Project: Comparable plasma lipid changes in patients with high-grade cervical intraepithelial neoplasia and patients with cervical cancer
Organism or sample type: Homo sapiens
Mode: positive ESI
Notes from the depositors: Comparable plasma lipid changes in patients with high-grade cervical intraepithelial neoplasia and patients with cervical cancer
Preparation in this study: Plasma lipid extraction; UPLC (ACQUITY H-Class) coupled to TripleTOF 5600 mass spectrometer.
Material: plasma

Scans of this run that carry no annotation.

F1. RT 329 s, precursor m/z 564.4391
Large: 564.4371,564.4438 | Small: 59.0665

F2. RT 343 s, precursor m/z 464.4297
Large: 447.1156,447.3965,447.4024,447.4084,464.4287 | Medium: 447.1036,447.1275,447.3875,447.4234

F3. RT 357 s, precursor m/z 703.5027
Large: 703.5001 | Medium: 701.8148 | Small: 263.1088

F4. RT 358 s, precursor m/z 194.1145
Large: 194.1110,194.1149 | Medium: 135.0432,177.1446 | Small: 58.0653,58.0771,118.0984,134.9660,149.9267,151.0551,151.0725,152.0796,152.0988,152.1145

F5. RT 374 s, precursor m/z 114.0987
Large: 114.0948 | Small: 55.0490,58.0288,68.0520,70.0633,72.0870,77.0384,79.0668,85.9598,86.0607,86.0948,96.0832,97.0649

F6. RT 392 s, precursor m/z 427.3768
Large: 185.1154,427.3789 | Medium: 185.1115,185.1192,297.2404,315.2509 | Small: 59.0666,203.1267

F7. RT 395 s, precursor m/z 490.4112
Large: 490.4101,490.4164 | Medium: 59.0620 | Small: 59.0576,59.0783,322.9122,325.2624,348.9352,365.3796,386.9352,412.9037

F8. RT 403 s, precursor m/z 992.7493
Large: 992.7388,992.7521 | Small: 153.0743,309.2314,871.1653,881.6639,886.7644,887.0884,888.1450,888.7430,899.5925,901.2629,901.3181,902.7439

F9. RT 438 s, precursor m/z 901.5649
Large: 624.5002,624.5073,901.5590,901.5674 | Medium: 624.4861,624.5214,884.4972,884.5140,884.5224,884.5308,884.5560

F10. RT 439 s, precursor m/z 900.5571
Large: 623.4906,623.5047,900.5491,900.5576 | Medium: 623.4765,623.5189,883.4927,883.5052,883.5179,883.5305,883.5389,883.5472

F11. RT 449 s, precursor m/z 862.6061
Large: 804.5391,804.5631,804.5711,862.5941,862.6065 | Medium: 804.5310,804.5471,804.5551

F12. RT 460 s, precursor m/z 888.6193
Large: 830.5435,830.5516,830.5638,830.5760,830.5842,830.5923,888.6115,888.6199

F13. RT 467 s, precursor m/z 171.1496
Large: 171.1480 | Small: 72.0460,89.0722,129.0634

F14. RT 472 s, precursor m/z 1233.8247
Large: 1233.8148,1233.8247 | Medium: 804.5505 | Small: 730.5361

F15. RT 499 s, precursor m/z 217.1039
Large: 158.0098,158.0151,217.1063 | Medium: 98.9756,158.0062,173.0816 | Small: 129.1263,175.9822,199.1627

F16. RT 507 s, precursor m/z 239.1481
Large: 239.1483 | Medium: 197.1379 | Small: 84.0849,89.0575,89.0655,133.0797,133.0879,163.0793,197.0863,197.1200,221.1342

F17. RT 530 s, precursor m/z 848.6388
Large: 790.5419,790.5538,790.5618,790.5697,790.5856,848.6335 | Medium: 790.6014

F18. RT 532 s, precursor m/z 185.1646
Large: 84.0815,185.1654 | Medium: 81.0390,125.0286,126.0893 | Small: 58.0656,167.1100,167.9732,168.8313,170.0856,170.1077

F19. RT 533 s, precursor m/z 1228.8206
Large: 1228.8031,1228.8179 | Medium: 1228.8328 | Small: 646.5001,833.6035

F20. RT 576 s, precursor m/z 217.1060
Large: 158.0063,158.0117,217.1023,217.1064 | Medium: 89.0592,98.9729,111.1144,199.1649 | Small: 69.0676

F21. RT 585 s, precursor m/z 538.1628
Large: 538.1611,538.1677 | Medium: 521.1297 | Small: 223.0653,281.0484,283.0368,505.0990

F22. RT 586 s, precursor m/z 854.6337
Large: 796.5633,796.5833,796.5952,854.6239,854.6363,854.6446 | Medium: 753.6093,796.6111

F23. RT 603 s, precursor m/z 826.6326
Large: 768.5575,768.5654,768.5732,768.5810,768.5928,826.6257,826.6379 | Medium: 767.5668,768.5379,768.6124

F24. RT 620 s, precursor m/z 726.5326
Large: 685.4142,685.4216,685.4327,685.4401,685.4476,726.5396 | Medium: 685.3921,685.4069,685.4697

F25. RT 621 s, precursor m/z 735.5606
Large: 735.5515,735.5629,735.5706 | Medium: 184.0729,713.7170 | Small: 185.0692,472.2987,530.6232,561.9121,563.8295,580.7323,585.8029,585.9465,606.7615,644.8090,673.9294

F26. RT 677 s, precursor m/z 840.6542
Large: 782.5804,782.6002,782.6120,808.5909,840.6418,840.6542 | Medium: 808.5548

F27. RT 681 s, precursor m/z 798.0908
Large: 786.5935,787.5924,787.6003,787.6082,787.6161,798.0872,798.0952 | Medium: 787.5805

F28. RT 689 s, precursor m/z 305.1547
Large: 305.1523 | Medium: 112.1205,113.0620

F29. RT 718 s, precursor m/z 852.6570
Large: 794.5776,794.6015,794.6174,852.6578 | Medium: 794.5696,794.5896,794.6294

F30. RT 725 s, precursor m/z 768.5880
Large: 768.5848,768.5927 | Small: 530.9583
